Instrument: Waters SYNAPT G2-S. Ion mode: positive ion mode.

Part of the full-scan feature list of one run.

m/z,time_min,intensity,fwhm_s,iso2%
451.173,10.01,3.0e2,9,-
1020.835,10.01,2.3e2,10,-
715.484,10.01,2.2e2,15,-
792.669,10.01,2.0e2,15,-
401.239,10.03,1.1e3,92,-
703.549,10.03,9.2e2,30,-
733.538,10.03,7.9e2,14,-
964.766,10.03,7.6e2,9,-
705.512,10.03,7.3e2,5,-
550.421,10.03,6.2e2,13,-
699.598,10.03,6.0e2,10,-
207.102,10.03,5.2e2,10,-
887.725,10.03,4.6e2,10,-
760.219,10.03,4.3e2,25,-
761.576,10.03,4.2e2,15,-
675.517,10.03,4.2e2,28,-
701.527,10.03,4.0e2,9,-
488.395,10.03,3.7e2,26,-
718.568,10.03,3.7e2,10,-
927.713,10.03,3.7e2,9,-
737.557,10.03,3.6e2,15,-
1042.780,10.03,3.5e2,12,-
795.610,10.03,3.5e2,15,-
250.179,10.03,3.3e2,13,-
978.832,10.03,3.1e2,9,-
570.421,10.03,3.1e2,11,-
661.503,10.03,2.9e2,15,-
420.346,10.03,2.7e2,4,-
614.454,10.03,2.5e2,9,-
724.523,10.03,2.3e2,13,-
672.526,10.03,2.3e2,8,-
789.602,10.05,6.9e2,25,-
782.592,10.05,6.3e2,9,-
658.520,10.05,4.8e2,5,-
635.487,10.05,4.0e2,11,-
165.091,10.05,4.0e2,7,-
752.569,10.05,3.9e2,9,-
745.598,10.05,3.6e2,19,-
534.315,10.05,3.2e2,19,-
722.557,10.05,3.1e2,6,-
